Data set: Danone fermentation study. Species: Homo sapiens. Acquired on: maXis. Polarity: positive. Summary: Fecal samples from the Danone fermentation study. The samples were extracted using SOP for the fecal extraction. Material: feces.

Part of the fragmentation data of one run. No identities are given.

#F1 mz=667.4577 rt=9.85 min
87.045|51
90.978|97
101.092|26
158.965|155
226.952|433
331.208|30
362.923|103
363.929|36
374.936|28
429.289|36
430.923|55
483.696|27
643.274|30
647.768|86
648.105|519
648.395|34
648.442|336
648.776|237
649.118|126
649.438|78
665.464|34
665.791|52
667.454|999

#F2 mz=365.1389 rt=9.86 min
90.977|132
105.022|7
108.986|8
118.015|8
129.987|6
149.021|7
158.963|173
161.017|10
162.999|13
163.074|10
184.865|6
184.889|8
226.952|209
227.952|7
243.101|7
245.101|8
263.184|7
279.169|7
291.155|9
313.169|11
335.173|7
349.317|8
362.202|7
362.254|6
363.260|17
365.137|999

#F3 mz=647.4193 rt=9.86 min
81.030|333
87.043|354
101.096|246
158.966|219
226.951|426
247.834|261
267.177|372
273.185|288
305.873|255
306.212|225
337.107|999
371.244|222
389.246|249
409.261|342
438.791|222
447.291|282
467.317|321
563.372|336
621.409|438
645.780|306

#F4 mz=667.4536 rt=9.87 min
90.977|27
158.966|77
226.951|268
294.941|20
344.226|25
362.928|234
363.927|19
379.241|26
430.916|69
467.308|19
503.311|18
647.415|25
647.762|28
647.801|24
648.108|314
648.441|281
648.780|184
649.112|78
649.447|18
664.338|20
664.459|38
667.455|999

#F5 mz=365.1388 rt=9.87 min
90.977|120
91.979|13
140.915|7
155.007|8
158.965|127
183.185|6
226.897|6
226.950|146
227.962|6
243.103|11
298.010|5
324.150|6
363.172|6
363.217|10
363.250|12
365.136|999

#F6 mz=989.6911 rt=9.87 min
90.976|39
175.032|31
198.128|32
200.951|76
216.923|40
226.950|264
252.958|30
275.925|36
307.045|34
340.234|29
420.883|34
430.901|41
445.279|27
447.896|28
583.904|49
615.023|31
800.797|33
825.575|28
855.823|40
959.647|227
960.149|247
960.472|30
960.665|276
960.729|52
961.163|262
961.669|114
961.951|31
962.181|62
986.109|28
986.220|53
986.330|33
986.639|53
987.242|29
987.695|34
988.130|27
989.687|999

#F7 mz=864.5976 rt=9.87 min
80.947|43
158.961|67
184.886|52
200.930|38
200.954|42
216.924|69
226.951|333
228.953|48
252.872|40
320.860|37
354.895|52
362.924|48
420.894|37
430.895|37
487.829|33
553.250|37
566.884|40
732.885|36
783.894|44
841.586|74
841.918|142
842.267|63
842.579|135
843.287|40
860.147|59
860.247|94
860.383|45
860.578|217
860.929|378
861.248|172
861.589|137
861.926|130
862.118|55
862.551|37
862.623|72
864.601|999

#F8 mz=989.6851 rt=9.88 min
76.006|30
153.957|23
158.964|39
175.129|23
226.956|133
227.964|28
320.867|30
362.923|23
397.239|22
430.916|43
476.325|24
478.883|22
557.174|23
684.799|22
719.856|36
748.875|27
759.086|22
841.913|28
855.835|22
908.128|32
937.152|29
937.649|35
943.219|24
959.627|133
959.955|25
960.145|143
960.559|23
960.673|98
961.168|159
961.666|60
966.607|26
986.159|22
986.753|34
987.109|32
987.695|32
989.683|999

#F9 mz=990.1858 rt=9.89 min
158.966|23
175.952|16
226.947|128
294.939|24
362.921|31
389.250|26
476.929|17
531.362|14
583.881|20
611.924|17
635.382|17
651.876|15
669.012|16
724.107|15
735.480|16
756.887|15
911.623|18
954.143|20
958.982|17
959.640|159
959.940|22
960.152|58
960.593|23
960.655|141
961.147|64
961.672|52
962.188|23
967.651|14
986.636|17
986.733|20
987.176|21
987.217|19
987.706|42
988.206|46
988.682|347
990.186|999

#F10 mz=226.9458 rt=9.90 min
90.976|999
158.962|359
159.969|23

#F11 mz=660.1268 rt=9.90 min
90.976|90
99.080|74
115.076|106
117.091|227
166.136|74
184.889|116
214.139|90
226.948|260
247.156|159
252.882|110
267.175|168
272.183|143
302.209|106
329.198|96
354.897|172
358.230|84
362.920|84
387.250|78
404.941|86
408.272|127
409.268|80
420.890|106
421.898|78
445.288|86
496.335|145
583.401|118
638.767|76
656.620|88
656.770|202
657.095|178
657.344|78
657.441|966
657.776|999
658.114|597
658.448|304
658.524|90

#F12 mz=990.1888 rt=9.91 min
117.090|12
158.962|26
169.205|14
184.886|18
216.917|18
226.924|14
226.952|51
243.940|18
255.160|12
287.688|12
363.000|12
387.237|13
389.250|19
430.914|17
448.950|12
563.385|11
566.881|15
634.880|11
795.545|17
838.253|13
881.592|11
902.101|13
959.637|65
960.139|76
960.665|63
961.155|45
969.672|12
981.578|15
984.327|12
986.191|14
986.524|11
986.728|15
987.191|18
987.723|39
988.677|249
990.188|999

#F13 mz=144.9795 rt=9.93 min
121.966|999
123.964|25
131.962|104
144.982|274

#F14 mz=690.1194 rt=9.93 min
158.963|62
216.925|148
218.920|42
226.950|165
293.182|40
337.113|44
352.907|55
420.892|73
445.282|38
498.905|40
624.766|38
644.448|59
645.432|38
655.729|38
656.939|66
666.772|193
667.014|42
667.110|259
667.345|48
667.401|61
667.458|993
667.583|54
667.710|71
667.796|999
668.124|471
668.358|68
668.458|293
668.653|39
668.788|116
669.457|40
670.911|45
672.960|39
677.568|39
686.447|202
686.796|95
687.437|46

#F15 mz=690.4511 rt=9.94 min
216.921|72
226.949|127
284.816|39
337.100|29
341.992|40
351.182|28
352.892|70
362.933|32
383.241|29
403.727|30
430.915|41
469.933|27
489.856|30
616.120|28
636.429|31
644.737|31
652.063|31
660.551|31
666.776|250
667.119|143
667.269|29
667.357|39
667.458|803
667.553|46
667.790|999
667.863|37
668.128|726
668.388|37
668.455|367
668.789|91
669.128|42
686.784|39
687.123|52
687.444|40

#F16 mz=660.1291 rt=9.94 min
81.030|153
117.090|108
158.120|102
184.890|116
186.123|165
215.142|114
216.923|110
226.945|163
247.831|190
267.181|112
273.183|124
282.195|104
286.861|120
306.207|155
313.191|96
380.245|181
389.249|218
409.263|169
437.288|124
438.281|194
447.283|157
467.311|114
496.341|108
505.342|114
516.350|151
559.706|102
563.378|108
633.433|100
656.774|116
657.113|236
657.442|662
657.719|114
657.779|999
658.113|795
658.397|169
658.442|198

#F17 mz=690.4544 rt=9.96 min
158.963|60
183.069|25
216.929|78
218.921|41
226.951|126
455.874|26
487.332|23
490.875|33
556.861|27
644.440|23
647.456|23
666.266|28
666.783|258
667.111|77
667.195|31
667.266|37
667.456|804
667.790|999
668.128|545
668.203|28
668.354|35
668.462|209
668.795|185
669.137|27
672.118|31
686.430|35
686.815|43
687.124|45
687.446|38
687.500|27
687.810|50
688.515|33
690.452|38

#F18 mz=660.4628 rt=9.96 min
90.976|158
117.094|215
157.103|107
158.963|132
177.119|77
184.888|87
186.124|150
215.150|124
216.923|127
226.952|151
244.165|87
247.830|185
248.161|166
267.177|176
305.878|124
371.237|115
380.246|77
380.751|78
389.256|75
409.268|212
409.775|96
438.288|231
447.291|232
467.307|197
496.833|93
505.342|84
523.245|80
545.327|77
554.355|89
603.410|98
657.198|107
657.435|565
657.776|999
658.113|169
658.459|121
658.782|90

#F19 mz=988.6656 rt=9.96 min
117.087|37
157.123|45
158.961|34
212.017|30
226.953|303
362.928|41
389.264|42
418.282|35
430.919|37
447.280|34
447.911|36
505.330|55
563.378|51
566.881|51
621.424|32
646.473|35
679.459|66
795.534|37
795.595|31
826.762|33
951.679|37
959.636|47
965.670|51
966.157|72
966.665|55
981.865|31
984.710|35
986.182|35
986.677|66
988.666|999

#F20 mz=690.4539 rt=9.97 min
216.925|79
226.951|87
255.160|24
352.895|33
387.228|21
420.888|33
482.953|23
559.520|23
661.915|22
662.791|28
666.775|80
667.112|99
667.456|945
667.788|999
668.125|674
668.456|285
668.784|88
669.119|25
686.801|46
687.142|32
687.451|98

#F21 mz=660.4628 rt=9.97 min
90.979|106
99.083|126
115.075|193
117.090|223
158.963|108
186.126|117
215.137|108
218.920|167
226.956|230
233.172|166
247.831|230
248.165|221
267.176|299
273.190|117
305.874|106
325.228|126
351.224|106
371.750|108
380.255|106
389.248|128
408.261|144
409.264|245
409.770|157
438.275|149
438.798|185
447.298|122
467.310|403
496.326|308
496.829|198
505.332|185
554.876|200
657.442|567
657.770|999
658.060|112
658.118|275
658.447|265

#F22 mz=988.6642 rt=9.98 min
87.044|51
145.088|41
158.965|45
226.952|125
243.942|27
294.941|37
313.199|43
362.930|36
389.251|24
447.904|24
506.333|25
561.365|29
619.413|24
621.417|31
634.871|31
737.523|34
851.573|41
853.586|64
901.601|29
960.155|35
960.642|23
965.663|81
966.160|54
966.684|47
969.941|23
986.181|43
986.686|70
988.663|999

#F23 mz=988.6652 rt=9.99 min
81.029|17
87.042|29
197.119|19
200.949|35
226.950|90
243.940|28
313.198|28
387.239|18
389.247|47
430.917|29
505.335|32
563.377|17
621.425|26
679.469|18
737.500|20
795.483|19
795.557|22
853.601|20
892.882|21
959.650|28
960.635|21
965.658|53
966.170|86
966.664|54
979.692|22
984.530|22
986.161|44
986.685|59
988.661|999

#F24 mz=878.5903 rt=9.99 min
99.080|75
134.988|48
158.964|80
175.035|46
216.878|54
216.925|59
226.948|190
227.956|70
243.955|67
291.085|54
334.206|64
362.939|52
424.878|56
457.302|54
496.836|64
603.556|70
677.018|48
806.582|64
822.567|62
826.568|48
843.575|56
844.569|91
852.879|46
853.155|54
853.607|55
855.596|114
855.708|61
856.102|96
856.581|59
857.617|55
861.592|78
872.865|46
875.595|67
876.134|49
876.619|155
878.599|999

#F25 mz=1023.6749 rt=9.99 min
158.965|86
216.922|64
226.950|356
252.881|50
330.265|58
332.079|53
355.258|49
362.923|89
365.132|86
379.911|53
404.923|40
430.913|86
431.923|40
456.965|65
544.697|43
566.886|46
636.756|46
857.408|47
872.830|46
883.861|41
903.754|44
967.131|43
979.637|61
980.180|43
988.661|423
989.168|381
989.583|55
989.684|999
989.912|59
990.187|672
990.491|41
990.683|398
991.097|72
991.194|279
991.704|77
992.198|43

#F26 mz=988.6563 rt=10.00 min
87.044|28
117.092|18
175.133|22
226.952|56
294.937|16
313.201|24
362.925|39
430.914|22
487.329|17
505.327|18
621.421|32
634.881|17
738.509|21
793.529|16
795.540|40
854.603|16
855.813|16
913.646|16
931.627|16
959.642|24
965.656|41
966.157|35
966.657|19
967.163|29
969.670|18
984.730|20
986.197|48
986.690|94
987.043|23
988.664|999

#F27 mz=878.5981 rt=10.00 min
158.966|79
200.961|51
224.228|46
226.951|262
252.074|50
265.962|63
336.930|60
362.930|56
430.915|106
498.892|46
500.802|50
527.432|47
602.421|50
667.457|60
732.520|49
783.915|68
834.552|46
835.568|65
843.568|74
844.576|49
855.586|88
856.106|85
856.584|87
857.565|54
860.561|47
860.613|66
860.930|69
862.611|47
863.205|72
874.097|57
874.602|79
875.615|81
876.132|79
876.277|47
876.623|247
878.597|999

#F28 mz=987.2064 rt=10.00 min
87.045|372
158.964|255
226.949|999
243.942|217
331.227|259
389.259|280
505.334|451
506.337|368
545.362|238
563.371|343
621.411|418
622.430|305
680.466|255
737.484|222
854.601|318
855.583|188
911.634|339
913.622|222
936.628|226
937.140|226
960.648|188
965.672|802
966.165|874
966.665|610
967.164|481
968.159|188
969.671|213
983.805|196
987.205|648

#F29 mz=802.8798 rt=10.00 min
90.976|59
158.963|206
163.003|87
226.951|745
227.958|61
258.165|63
264.944|59
294.941|66
325.217|64
362.926|146
430.906|259
431.920|61
462.036|74
498.903|255
532.690|55
646.745|63
668.131|92
704.878|84
719.623|66
734.567|55
737.488|63
768.064|84
783.545|365
783.877|803
784.208|379
784.535|270
784.871|228
788.534|63
788.989|58
800.193|55
800.542|183
800.691|56
800.884|75
801.204|151
802.877|999

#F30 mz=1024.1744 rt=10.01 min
158.967|144
200.962|42
226.953|361
243.943|46
352.898|52
362.926|73
366.185|47
379.917|48
380.987|41
430.914|75
437.191|41
447.890|47
583.885|41
677.450|43
716.873|48
719.859|56
893.614|43
960.157|47
988.656|525
988.762|39
989.024|46
989.166|495
989.690|999
989.937|38
990.041|69
990.191|944
990.562|72
990.605|47
990.693|553
991.190|207
991.693|143
992.192|56
1019.198|38
1020.620|38
1022.647|79
1024.166|71

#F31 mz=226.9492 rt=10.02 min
90.977|999
91.980|34
97.104|39
158.964|441
208.182|20

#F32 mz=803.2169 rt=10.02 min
158.966|349
226.952|947
294.935|132
337.102|68
362.933|150
399.233|73
430.915|498
498.899|215
566.900|93
602.364|66
634.877|85
770.859|62
783.549|566
783.875|999
784.222|568
784.484|66
784.541|192
784.894|94
785.235|73
785.617|64
799.531|135
800.240|64
800.464|84
800.547|233
800.880|62
801.059|94
801.166|68
801.234|71
801.548|66
801.594|73
803.219|829

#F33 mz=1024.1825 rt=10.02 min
158.962|40
214.240|33
226.954|180
294.939|32
352.897|30
362.918|66
363.933|31
365.140|99
430.918|47
479.845|28
479.896|30
530.869|28
617.047|29
668.468|40
703.865|35
719.847|35
895.440|34
923.364|32
964.950|31
966.181|30
966.659|35
988.666|299
989.161|500
989.523|43
989.683|999
990.187|893
990.337|38
990.694|421
991.197|137
991.685|82
992.135|29
992.200|29
992.234|29
1020.927|33
1022.638|45
1024.182|122

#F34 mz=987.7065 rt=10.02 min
87.043|652
216.922|222
226.951|999
273.165|201
362.921|251
365.144|204
372.254|233
389.249|448
447.910|197
563.389|204
621.434|387
679.463|534
737.495|251
853.590|240
937.148|215
965.662|612
966.156|827
966.664|655
967.670|204
969.683|233
981.349|244
986.188|544
987.712|874

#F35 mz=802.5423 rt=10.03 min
158.965|255
159.972|47
226.952|999
227.956|76
268.960|56
342.878|51
362.928|135
389.263|73
430.913|199
431.932|62
498.897|190
566.888|56
667.473|69
667.772|76
668.132|75
757.505|58
759.503|48
782.849|51
783.190|58
783.541|609
783.879|501
784.204|301
784.543|173
784.888|111
798.912|47
799.475|63
799.539|56
800.194|63
800.546|144
800.887|151
801.038|73
802.543|834

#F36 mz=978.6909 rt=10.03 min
117.094|71
158.963|130
215.145|89
216.913|72
226.951|999
244.171|96
273.182|86
294.940|80
331.225|130
331.261|69
362.926|160
430.909|314
445.274|71
447.292|69
476.380|69
498.901|66
505.361|71
563.400|69
566.906|71
621.419|88
634.876|88
679.445|125
702.864|142
737.501|120
795.539|72
838.849|168
853.567|85
893.648|65
911.618|113
912.651|77
974.669|119
975.162|89
975.677|173
975.778|66
976.169|160
976.996|180

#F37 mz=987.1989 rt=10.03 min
87.044|581
117.090|176
213.105|183
226.952|839
331.210|289
362.923|261
429.280|222
447.293|180
505.345|324
561.359|234
563.380|308
620.407|191
621.415|347
679.456|250
720.497|183
737.494|180
795.562|308
851.571|180
853.575|343
854.594|242
908.610|180
939.613|207
965.664|663
966.152|999
966.660|519
967.160|258
967.657|254
987.192|667

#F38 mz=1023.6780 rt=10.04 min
90.980|29
158.962|59
186.999|28
216.923|30
226.948|168
230.992|49
284.817|31
284.917|44
362.929|121
365.138|91
366.141|39
379.925|31
617.388|40
624.677|37
693.865|29
770.866|61
892.527|36
908.435|31
908.986|39
940.636|37
951.074|33
965.647|54
966.159|58
988.659|360
989.172|400
989.686|876
990.188|999
990.521|32
990.688|462
991.188|307
991.683|115
1019.194|82
1019.693|63
1020.050|43
1020.245|44
1023.664|122

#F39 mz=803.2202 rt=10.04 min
87.044|87
158.964|199
226.951|965
258.175|87
284.339|61
313.198|63
362.927|341
430.914|355
498.894|166
528.861|57
528.910|67
566.885|128
634.862|55
711.160|63
735.426|58
765.090|55
782.531|81
783.187|55
783.549|384
783.874|671
784.209|372
784.539|270
787.203|65
799.460|61
800.542|153
801.090|87
801.220|73
801.505|57
801.586|74
803.217|999

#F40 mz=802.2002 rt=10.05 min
87.043|89
132.991|62
158.965|450
226.952|999
248.164|71
362.924|225
364.243|71
394.941|73
430.908|130
467.303|95
498.902|175
566.900|96
634.865|77
667.453|136
667.782|159
668.121|98
718.485|64
727.172|64
745.855|66
765.171|62
770.860|68
777.692|68
783.241|70
783.543|396
783.887|646
784.214|434
784.544|168
785.217|95
800.050|75
800.502|93
802.204|883
